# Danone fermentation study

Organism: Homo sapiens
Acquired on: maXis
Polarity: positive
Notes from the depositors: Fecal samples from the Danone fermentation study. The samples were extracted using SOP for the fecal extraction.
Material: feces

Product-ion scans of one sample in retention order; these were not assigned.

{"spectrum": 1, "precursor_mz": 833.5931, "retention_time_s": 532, "mzs": [831.6407,831.5751,830.6276,829.6339,652.5919,302.2123,215.1466,186.1242,175.1324,117.0904], "intensities": [42,29,28,47,67,55,57,39,91,100]}

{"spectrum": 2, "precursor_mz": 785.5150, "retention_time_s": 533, "mzs": [785.5150,783.6107,783.5385,783.0367,781.5562,763.0156,762.5149,229.1425,203.1305,87.0439], "intensities": [100,3,29,32,3,6,6,3,3,15]}

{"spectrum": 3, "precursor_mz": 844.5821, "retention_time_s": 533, "mzs": [844.5821,842.6062,842.0981,841.9133,841.5825,841.2278,365.1337,273.1865,175.1331,117.0913], "intensities": [100,22,20,4,7,3,2,2,4,7]}

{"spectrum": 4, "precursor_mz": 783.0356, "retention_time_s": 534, "mzs": [783.0376,781.0723,780.5524,779.5605,763.0125,762.5111,229.1399,203.1284,117.0934,87.0445], "intensities": [94,17,24,16,27,54,13,18,13,100]}

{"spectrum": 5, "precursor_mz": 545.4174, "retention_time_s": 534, "mzs": [545.4136,543.4020,359.2546,339.1115,337.1061,292.2187,262.1443,262.0932,261.1451,108.0881], "intensities": [100,8,4,3,6,5,4,4,45,4]}

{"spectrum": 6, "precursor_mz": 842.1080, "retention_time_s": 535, "mzs": [842.1103,840.1328,839.6335,839.2491,737.5001,365.1408,244.1707,186.1236,175.1314,117.0926], "intensities": [100,14,23,14,12,12,14,12,19,19]}

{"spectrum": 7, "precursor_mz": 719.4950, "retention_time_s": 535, "mzs": [719.4911,717.4867,717.0092,716.5310,716.4804,235.1622,175.1312,157.1227,97.1026,87.0454], "intensities": [100,20,16,7,7,8,8,7,7,10]}

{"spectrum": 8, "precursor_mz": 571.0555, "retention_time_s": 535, "mzs": [571.0569,569.4268,569.3193,553.4840,395.3674,331.2175,312.3145,311.3248,283.2824,274.1924], "intensities": [100,8,19,8,9,8,14,9,17,9]}

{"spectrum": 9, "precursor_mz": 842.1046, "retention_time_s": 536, "mzs": [842.1033,840.1343,839.5939,795.5378,679.4653,563.3713,447.2940,273.1863,175.1366,117.0922], "intensities": [100,25,22,15,26,14,17,14,21,41]}

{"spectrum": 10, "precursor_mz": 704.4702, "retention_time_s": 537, "mzs": [704.4714,702.4971,701.9991,701.5516,701.4992,681.9590,366.1403,365.1371,206.1375,157.1191], "intensities": [100,27,16,11,8,5,10,78,6,13]}

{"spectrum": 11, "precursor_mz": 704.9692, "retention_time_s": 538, "mzs": [704.9745,703.0050,702.4952,701.9927,701.4850,681.4588,366.1468,365.1352,117.0853,99.0798], "intensities": [59,11,29,16,14,8,12,100,7,11]}

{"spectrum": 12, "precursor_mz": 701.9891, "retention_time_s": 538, "mzs": [701.9852,700.4736,699.9708,699.5556,699.4700,698.9553,698.5660,698.4573,365.1335,81.0715], "intensities": [69,31,31,27,68,71,37,68,100,27]}

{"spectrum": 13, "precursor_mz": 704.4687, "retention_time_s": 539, "mzs": [704.4713,702.4971,702.0075,701.4982,366.1382,365.1358,265.2704,264.2691,252.2643,117.0908], "intensities": [100,19,12,14,12,99,11,56,12,9]}

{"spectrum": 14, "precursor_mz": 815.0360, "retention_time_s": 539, "mzs": [815.0351,813.0578,812.5667,812.0549,811.6209,791.5291,200.1145,117.0925,115.0743,87.0430], "intensities": [100,18,40,44,19,16,11,12,12,37]}

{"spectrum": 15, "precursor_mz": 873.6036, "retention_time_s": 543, "mzs": [873.6055,871.6345,871.1278,870.6204,371.2451,337.1027,186.1227,175.1314,155.1074,117.0889], "intensities": [100,22,18,10,6,5,9,6,5,5]}

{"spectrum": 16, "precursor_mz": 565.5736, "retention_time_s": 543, "mzs": [565.5660,327.3367,311.3156,310.3106,309.3261,300.3097,299.3063,283.2823,282.2798,281.2943], "intensities": [100,13,14,59,11,3,15,12,61,12]}

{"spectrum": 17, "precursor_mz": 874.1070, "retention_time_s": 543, "mzs": [874.1043,872.5984,872.1400,871.6302,871.1258,593.2722,215.1425,175.1292,117.0894,81.0298], "intensities": [100,13,10,25,22,3,7,4,4,4]}

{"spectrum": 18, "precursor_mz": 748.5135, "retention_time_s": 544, "mzs": [748.5135,746.5440,746.0448,745.5256,745.1753,744.8348,175.1348,117.0933,108.0864,87.0440], "intensities": [100,17,19,11,12,14,10,18,10,8]}

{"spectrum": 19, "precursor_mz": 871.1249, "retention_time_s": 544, "mzs": [871.1305,869.1562,868.5757,679.4714,593.2687,563.3745,273.1833,207.1232,175.1330,117.0923], "intensities": [100,21,34,24,23,26,21,35,56,32]}

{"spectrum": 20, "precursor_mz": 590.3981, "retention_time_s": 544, "mzs": [590.4033,588.5485,588.3919,587.5464,310.3088], "intensities": [38,43,4,100,10]}

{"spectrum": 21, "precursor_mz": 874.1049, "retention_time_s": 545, "mzs": [874.1062,872.5970,872.1305,871.6292,871.1210,233.1763,186.1253,175.1306,117.0902,87.0472], "intensities": [100,16,13,20,23,2,2,3,6,2]}

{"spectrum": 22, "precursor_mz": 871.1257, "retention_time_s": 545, "mzs": [871.1252,868.6477,868.6050,867.5519,737.4957,679.4692,505.3361,233.1781,175.1330,117.0893], "intensities": [100,14,14,11,15,12,13,15,34,19]}

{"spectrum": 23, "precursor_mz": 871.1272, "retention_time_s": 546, "mzs": [871.1198,868.6772,867.6049,853.6091,679.4700,563.3729,447.2995,313.1918,302.2169,175.1339], "intensities": [100,10,17,11,12,19,11,11,11,17]}

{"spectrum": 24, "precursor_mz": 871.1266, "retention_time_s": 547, "mzs": [871.1238,869.6210,869.1512,868.6467,679.4534,563.3766,233.1762,175.1325,117.0906,87.0426], "intensities": [100,14,11,11,11,16,9,14,14,10]}

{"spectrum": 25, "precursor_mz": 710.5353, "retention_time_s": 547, "mzs": [710.5319,707.4861,694.6428,454.2939,366.1386,365.1350,280.2693,262.2520,189.1677,99.0792], "intensities": [33,5,5,13,25,100,6,5,5,5]}

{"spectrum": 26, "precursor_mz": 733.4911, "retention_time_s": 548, "mzs": [733.4917,731.5136,731.0170,710.4872,454.2891,415.3022,414.3020,264.1823,157.1210,87.0431], "intensities": [100,22,21,9,18,9,17,10,11,11]}

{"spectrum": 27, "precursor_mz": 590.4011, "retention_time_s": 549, "mzs": [590.3997,588.8990,588.5535,587.5526,587.4770,447.2952,310.3153,267.1769,186.1252,115.0767], "intensities": [100,7,26,53,5,5,5,6,4,5]}

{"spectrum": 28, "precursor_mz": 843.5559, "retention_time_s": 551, "mzs": [843.5573,841.9143,841.5786,841.2604,841.0790,840.5826,821.0610,820.5574,229.1409,87.0436], "intensities": [100,6,29,3,24,3,5,6,4,11]}

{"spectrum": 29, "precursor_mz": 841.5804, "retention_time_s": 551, "mzs": [841.5797,839.5917,839.1025,838.6093,821.5520,821.0554,820.5473,203.1257,117.0905,87.0430], "intensities": [100,23,12,17,16,27,29,14,13,44]}

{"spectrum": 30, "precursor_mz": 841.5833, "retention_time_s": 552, "mzs": [841.5830,839.6213,839.1012,838.6042,821.5444,821.0453,820.5524,337.0998,203.1288,87.0441], "intensities": [100,13,18,18,17,25,26,14,19,34]}

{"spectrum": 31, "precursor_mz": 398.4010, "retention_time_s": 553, "mzs": [398.3965,396.3711,380.3800,364.7769,358.1940,355.1973,161.1302,137.1349,119.0925,109.1025], "intensities": [100,12,10,9,9,11,12,10,13,17]}

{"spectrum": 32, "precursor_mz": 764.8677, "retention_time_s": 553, "mzs": [764.8595,763.2081,763.0158,762.8754,762.5182,679.4557,505.3421,157.1225,117.0925,99.0829], "intensities": [100,35,29,28,37,11,11,16,22,11]}

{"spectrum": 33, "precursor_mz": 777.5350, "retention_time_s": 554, "mzs": [777.5416,775.5643,775.0656,487.3266,353.2313,273.1863,233.1743,203.1310,200.1258,87.0430], "intensities": [100,8,17,10,10,8,8,10,7,11]}

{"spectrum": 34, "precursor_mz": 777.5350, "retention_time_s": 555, "mzs": [777.5374,775.5468,775.0685,774.5974,737.5134,353.2291,337.1030,186.1244,157.1198,87.0451], "intensities": [100,14,7,7,7,7,6,7,7,6]}

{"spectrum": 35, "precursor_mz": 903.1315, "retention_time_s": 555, "mzs": [903.1282,901.6139,901.1576,900.6755,900.6280,900.1403,899.6732,233.1753,175.1318,117.0899], "intensities": [100,18,12,16,12,15,8,8,8,14]}

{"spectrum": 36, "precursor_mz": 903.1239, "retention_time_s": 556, "mzs": [903.1269,901.6219,901.1504,900.7233,900.6684,900.1559,899.6464,505.3333,255.1613,99.0798], "intensities": [100,13,10,6,12,14,10,5,5,5]}

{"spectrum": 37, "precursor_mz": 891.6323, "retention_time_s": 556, "mzs": [889.6499,548.5353,302.2123,273.1856,264.2675,233.1747,175.1324,157.1218,117.0901,81.0326], "intensities": [100,36,22,45,55,71,80,26,60,25]}

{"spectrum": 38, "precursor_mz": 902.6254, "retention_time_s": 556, "mzs": [902.6237,900.6472,900.1502,899.6860,899.6318,899.2734,898.6687,186.1252,175.1326,117.0903], "intensities": [100,21,19,5,8,3,4,4,3,5]}

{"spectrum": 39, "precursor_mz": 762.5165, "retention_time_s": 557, "mzs": [762.5126,760.5405,760.0263,313.1991,215.1648,175.1293,157.1210,117.0914,115.0766,99.0816], "intensities": [100,31,18,12,11,13,13,17,13,18]}

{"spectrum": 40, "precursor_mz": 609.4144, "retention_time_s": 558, "mzs": [609.4171,603.4059,294.2355,273.1968,267.1822,233.1700,226.8664,215.1428,117.0942,81.0314], "intensities": [100,5,5,5,8,10,5,9,10,6]}

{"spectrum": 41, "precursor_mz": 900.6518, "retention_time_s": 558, "mzs": [900.6571,899.1466,898.6610,897.6901,897.6223,896.7020,842.2541,737.4946,679.4673,117.0903], "intensities": [100,20,16,33,16,16,15,18,30,21]}

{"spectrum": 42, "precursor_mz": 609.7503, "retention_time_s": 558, "mzs": [609.7455,447.2947,371.2421,342.2201,313.1989,266.2499,247.8355,195.1489,117.0914,81.0307], "intensities": [100,6,5,4,5,5,5,5,9,7]}

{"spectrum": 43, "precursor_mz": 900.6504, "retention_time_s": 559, "mzs": [900.6541,898.6735,897.6716,841.5778,795.5497,737.4973,679.4748,563.3712,447.2922,389.2522], "intensities": [100,27,22,16,15,17,15,18,16,17]}

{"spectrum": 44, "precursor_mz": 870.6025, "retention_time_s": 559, "mzs": [870.6012,867.6163,850.0767,849.5657,711.6655,710.6727,693.6603,692.6536,280.2631,87.0440], "intensities": [100,20,59,24,39,47,23,49,28,84]}

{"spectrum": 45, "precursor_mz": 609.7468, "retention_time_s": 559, "mzs": [609.7497,554.3683,389.2456,365.1380,273.1863,267.1775,175.1321,117.0937,99.0804,87.0449], "intensities": [100,4,4,5,4,6,4,12,4,5]}

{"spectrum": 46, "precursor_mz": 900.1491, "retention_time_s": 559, "mzs": [900.1472,897.6779,896.6964,841.9182,795.5500,679.4711,563.3735,233.1749,117.0921,115.0748], "intensities": [100,16,21,18,18,20,16,15,25,16]}

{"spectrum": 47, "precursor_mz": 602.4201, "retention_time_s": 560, "mzs": [599.4636,302.2122,273.1813,247.8306,244.1658,233.1759,215.1467,206.1405,186.1287,117.0899], "intensities": [66,67,63,79,62,57,100,72,56,75]}

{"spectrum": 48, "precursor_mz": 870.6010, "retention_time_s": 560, "mzs": [870.5983,868.6288,868.1198,850.0771,849.5769,711.6758,710.6641,692.6534,280.2634,87.0443], "intensities": [100,27,24,35,41,22,52,25,19,90]}

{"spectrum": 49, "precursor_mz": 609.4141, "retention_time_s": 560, "mzs": [609.4142,597.4077,496.8316,389.2499,380.2383,325.2342,305.8835,244.1694,186.1231,117.0934], "intensities": [100,5,6,5,5,4,4,5,5,4]}

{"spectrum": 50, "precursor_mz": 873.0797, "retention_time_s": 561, "mzs": [873.0798,871.0980,870.6086,870.0980,850.0815,849.5779,711.6703,710.6695,692.6577,87.0435], "intensities": [100,15,38,26,3,4,7,12,3,11]}

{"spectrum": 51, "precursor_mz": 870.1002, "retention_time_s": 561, "mzs": [870.0988,867.6168,850.5768,850.0766,849.5719,711.6644,710.6664,258.1670,203.1290,87.0437], "intensities": [100,38,23,47,59,32,40,19,23,36]}

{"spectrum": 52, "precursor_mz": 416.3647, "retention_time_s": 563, "mzs": [416.3647,205.1251,193.1102,191.1068,177.0909,152.0794,151.0752,150.0660,123.0762], "intensities": [100,3,2,12,6,8,42,9,2]}

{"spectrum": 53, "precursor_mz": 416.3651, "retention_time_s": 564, "mzs": [416.3654,205.1257,191.1066,177.0908,164.0837,163.0756,152.0794,151.0752,150.0673,123.0784], "intensities": [100,5,9,6,2,2,11,49,10,2]}

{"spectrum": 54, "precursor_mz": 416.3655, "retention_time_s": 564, "mzs": [416.3679,205.1223,192.1067,191.1049,152.0794,151.0758,150.0686,123.0815,80.9480], "intensities": [100,3,3,13,10,56,8,3,4]}

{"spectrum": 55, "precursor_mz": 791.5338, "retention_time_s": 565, "mzs": [791.5350,789.5598,789.0537,768.5261,235.1629,227.2059,206.1426,175.1351,87.0425,81.0313], "intensities": [100,21,19,7,9,15,9,8,8,13]}

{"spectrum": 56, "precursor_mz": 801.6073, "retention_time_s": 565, "mzs": [801.6057,799.6277,798.6415,797.6644,797.6018,227.2059,157.1243,115.0739,101.0714,87.0454], "intensities": [100,6,8,8,5,6,5,6,6,9]}

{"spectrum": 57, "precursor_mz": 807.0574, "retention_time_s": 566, "mzs": [807.0608,805.5422,804.6086,804.5707,804.0698,803.6160,802.6024,235.1553,233.1748,117.0918], "intensities": [100,25,20,20,14,17,10,8,11,12]}

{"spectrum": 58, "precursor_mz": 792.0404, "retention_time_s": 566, "mzs": [792.0345,790.0594,789.5579,789.0535,739.5122,365.1436,227.1967,157.1214,99.0801,87.0448], "intensities": [100,18,38,20,10,8,8,29,8,15]}

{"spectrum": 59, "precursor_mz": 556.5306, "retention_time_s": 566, "mzs": [556.5341,554.3783,553.4827,553.3336,539.5319,538.5163,520.5136,326.3019,284.2964,266.2855], "intensities": [100,22,14,14,23,61,25,17,39,28]}

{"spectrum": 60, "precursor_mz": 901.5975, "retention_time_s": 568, "mzs": [901.6006,899.6217,899.1180,898.6643,897.6380,879.5920,879.0905,878.6050,203.1284,87.0438], "intensities": [100,24,14,5,4,3,5,11,4,9]}

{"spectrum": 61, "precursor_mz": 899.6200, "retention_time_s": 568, "mzs": [899.6230,897.6527,896.6764,895.7113,879.1046,842.2471,841.9136,203.1249,87.0442,81.0290], "intensities": [100,33,24,30,44,27,43,25,45,25]}

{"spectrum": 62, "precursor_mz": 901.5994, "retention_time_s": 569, "mzs": [901.6009,899.6198,899.1237,897.6810,879.5947,879.0957,878.5964,175.1335,117.0923,87.0435], "intensities": [100,27,21,3,4,7,7,3,4,12]}

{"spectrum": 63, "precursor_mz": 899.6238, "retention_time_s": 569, "mzs": [899.6229,897.6277,897.1407,896.6522,879.5982,879.0942,878.6014,842.2532,841.9101,87.0433], "intensities": [100,15,17,21,15,42,38,18,21,61]}

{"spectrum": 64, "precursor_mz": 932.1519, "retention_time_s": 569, "mzs": [932.1496,930.6312,930.1713,929.6654,929.1661,795.5513,679.4658,563.3817,233.1743,175.1321], "intensities": [100,19,9,10,18,2,3,3,5,3]}

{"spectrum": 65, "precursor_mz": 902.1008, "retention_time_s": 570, "mzs": [902.0994,900.1251,899.6238,899.1229,879.5927,879.0951,878.5924,203.1275,117.0903,87.0443], "intensities": [100,14,27,28,3,3,5,2,2,10]}

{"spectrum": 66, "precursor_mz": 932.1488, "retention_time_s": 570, "mzs": [932.1473,930.6287,930.1689,929.6684,929.1680,928.6461,853.5864,737.5071,679.4621,175.1285], "intensities": [100,15,10,16,18,2,3,2,2,2]}

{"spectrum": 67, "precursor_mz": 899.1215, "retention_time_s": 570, "mzs": [899.1224,896.6440,879.6024,879.1017,878.5997,842.5837,842.2579,841.9174,841.5900,87.0436], "intensities": [100,25,17,37,29,18,14,17,18,78]}

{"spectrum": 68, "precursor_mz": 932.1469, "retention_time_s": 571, "mzs": [932.1470,930.6434,930.1728,929.6743,929.1684,928.7261,928.1519,737.5084,621.4229,313.1978], "intensities": [100,12,9,16,13,2,2,2,2,2]}

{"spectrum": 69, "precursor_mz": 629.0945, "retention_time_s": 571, "mzs": [629.0960,506.3426,447.2938,302.2097,273.1873,267.1737,247.8318,186.1217,117.0909,99.0800], "intensities": [100,5,5,5,4,5,5,6,11,5]}

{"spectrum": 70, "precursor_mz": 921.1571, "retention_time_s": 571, "mzs": [917.6340,917.1144,916.6227,505.3362,302.2083,273.1877,244.1652,186.1242,175.1315,117.0899], "intensities": [33,37,30,32,37,54,42,31,41,100]}

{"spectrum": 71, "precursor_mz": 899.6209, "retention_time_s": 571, "mzs": [899.6243,897.6337,895.6862,879.5930,879.0924,878.5998,841.9105,841.5824,117.0923,87.0437], "intensities": [100,18,20,16,63,68,15,26,19,79]}

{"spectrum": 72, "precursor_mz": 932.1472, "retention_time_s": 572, "mzs": [932.1478,930.6454,930.1780,929.6703,929.1678,928.6479,927.6761,795.5418,679.4611,99.0790], "intensities": [100,14,12,18,15,3,3,2,2,3]}

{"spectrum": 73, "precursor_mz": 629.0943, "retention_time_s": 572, "mzs": [629.0974,505.3371,389.2522,273.1845,247.8232,244.1558,233.1776,117.0890,87.0468,81.0312], "intensities": [100,5,6,9,5,5,6,6,4,6]}

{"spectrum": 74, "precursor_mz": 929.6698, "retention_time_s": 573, "mzs": [929.6728,927.2021,911.6307,854.5831,853.5787,737.5017,621.4266,563.3751,233.1791,117.0894], "intensities": [100,17,18,14,15,23,19,15,15,26]}

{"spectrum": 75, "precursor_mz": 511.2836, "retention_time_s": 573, "mzs": [511.2875,508.5836,142.9387], "intensities": [19,9,100]}

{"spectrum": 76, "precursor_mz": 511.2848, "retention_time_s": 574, "mzs": [509.5857,509.3579,508.5793,493.0911,489.2522,283.1811,160.9436,144.9368,142.9383,109.0677], "intensities": [9,7,25,7,6,12,7,9,100,7]}

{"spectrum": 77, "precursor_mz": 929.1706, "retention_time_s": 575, "mzs": [929.1728,926.6971,795.5441,679.4595,621.4229,564.3787,563.3835,447.2956,233.1804,117.0916], "intensities": [100,17,19,23,21,21,24,20,20,20]}

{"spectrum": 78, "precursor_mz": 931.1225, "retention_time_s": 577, "mzs": [931.1214,929.1650,928.6458,928.1475,908.1317,679.4610,621.4213,389.2529,175.1340,87.0425], "intensities": [100,57,25,27,9,9,9,10,9,8]}

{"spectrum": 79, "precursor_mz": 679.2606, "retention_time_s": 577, "mzs": [677.4123,511.2881,367.1422,366.1385,365.1363,338.1023,337.1044,264.8448,142.9387], "intensities": [17,5,5,22,100,10,58,4,11]}

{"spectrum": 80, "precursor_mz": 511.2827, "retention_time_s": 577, "mzs": [511.2828,508.5776,160.9465,142.9388,142.9069,127.1175,101.0689], "intensities": [24,6,15,100,5,4,5]}

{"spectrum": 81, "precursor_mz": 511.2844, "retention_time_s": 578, "mzs": [160.9449,144.9379,142.9384], "intensities": [8,12,100]}

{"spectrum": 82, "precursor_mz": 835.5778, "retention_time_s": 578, "mzs": [835.5799,833.6030,525.3605,305.8729,233.1734,175.1315,157.1243,117.0918,99.0805,87.0438], "intensities": [100,19,19,21,22,25,24,27,19,26]}

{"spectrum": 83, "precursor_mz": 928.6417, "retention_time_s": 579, "mzs": [928.6445,926.6782,926.1682,925.6509,909.1195,908.6201,908.1197,907.6118,203.1302,87.0439], "intensities": [100,22,14,17,13,20,32,22,16,46]}

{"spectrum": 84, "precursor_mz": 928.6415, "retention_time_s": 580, "mzs": [928.6413,925.6679,908.6161,908.1160,907.6155,337.1078,203.1274,117.0905,87.0440,81.0306], "intensities": [100,19,13,41,36,13,14,23,69,13]}

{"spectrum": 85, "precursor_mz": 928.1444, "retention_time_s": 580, "mzs": [928.1426,926.1757,925.6602,909.1233,908.6130,908.1224,907.6154,233.1760,117.0918,87.0435], "intensities": [100,13,13,9,13,22,16,6,8,33]}

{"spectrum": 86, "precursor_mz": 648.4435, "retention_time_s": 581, "mzs": [648.4448,646.4355,447.2932,338.1050,337.1050,254.9607,81.0298], "intensities": [65,4,5,11,100,5,4]}

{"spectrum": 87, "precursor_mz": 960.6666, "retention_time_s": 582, "mzs": [960.6645,958.6949,958.3371,958.1942,957.6703,957.1761,792.6002,447.2983,117.0917,87.0450], "intensities": [100,8,3,11,5,5,4,3,3,4]}

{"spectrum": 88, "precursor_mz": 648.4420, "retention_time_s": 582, "mzs": [648.4432,338.1075,337.1043], "intensities": [91,14,100]}

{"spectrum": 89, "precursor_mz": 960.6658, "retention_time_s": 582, "mzs": [960.6628,958.6861,958.1927,957.6929,795.5328,447.2957,389.2564,337.1015,291.2147,99.0818], "intensities": [100,21,12,5,3,3,3,4,3,3]}

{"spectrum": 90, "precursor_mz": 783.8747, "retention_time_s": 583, "mzs": [783.8745,782.2230,781.8812,781.6083,781.5353,781.1939,496.3247,438.2941,117.0911,87.0425], "intensities": [100,46,22,6,16,8,7,6,9,17]}

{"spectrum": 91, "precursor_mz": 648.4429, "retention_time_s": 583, "mzs": [648.4433,646.4638,338.1077,337.1037,248.1686,247.8292,186.1212,81.0307], "intensities": [100,5,12,93,4,4,4,4]}

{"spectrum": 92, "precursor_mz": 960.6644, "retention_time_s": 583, "mzs": [960.6658,958.6838,958.1876,957.7457,957.3304,957.1976,853.5794,737.5044,621.4202,117.0893], "intensities": [100,10,11,2,3,3,2,3,2,4]}

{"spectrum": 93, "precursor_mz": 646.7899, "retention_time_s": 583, "mzs": [646.7827,632.9280,563.3666,505.3356,338.1017,337.1034,247.8258,233.1730,175.1305,117.0940], "intensities": [7,7,10,8,9,100,7,7,11,8]}

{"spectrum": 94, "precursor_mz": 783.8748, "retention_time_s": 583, "mzs": [783.8732,782.2205,781.8917,781.5333,233.1762,215.1463,175.1312,117.0913,99.0825,87.0461], "intensities": [100,24,27,14,8,7,7,7,8,9]}

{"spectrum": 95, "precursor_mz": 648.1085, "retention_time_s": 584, "mzs": [648.1100,646.4949,646.4613,338.1093,337.1048,305.8730,233.1765,215.1490,175.1297,117.0910], "intensities": [100,4,6,13,67,5,4,6,4,5]}

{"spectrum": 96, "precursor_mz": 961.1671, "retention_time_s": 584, "mzs": [961.1677,959.6580,959.2029,958.6904,958.1865,957.6687,957.3111,957.1655,337.1068,117.0901], "intensities": [100,11,7,13,10,3,2,2,2,3]}

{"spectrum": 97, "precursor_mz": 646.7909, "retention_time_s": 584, "mzs": [612.9224,563.3826,447.2917,337.1042,305.8754,247.8315,233.1780,186.1220,175.1331,117.0892], "intensities": [7,12,9,100,7,11,8,18,11,14]}

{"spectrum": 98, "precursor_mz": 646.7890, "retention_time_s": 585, "mzs": [621.4199,337.1050,254.9594,247.8307,244.1656,233.1790,215.1468,186.1233,117.0914,81.0311], "intensities": [10,100,10,11,9,9,11,9,15,10]}

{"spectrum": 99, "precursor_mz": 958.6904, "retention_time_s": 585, "mzs": [958.6840,957.1836,955.7213,911.6281,795.5365,737.5013,679.4575,621.4167,175.1371,81.0329], "intensities": [100,20,18,14,21,16,15,15,15,14]}

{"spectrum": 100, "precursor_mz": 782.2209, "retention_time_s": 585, "mzs": [782.2155,780.5699,780.2452,779.6019,779.5204,496.3334,447.2970,438.2899,233.1723,117.0915], "intensities": [100,61,48,47,76,58,43,61,52,52]}
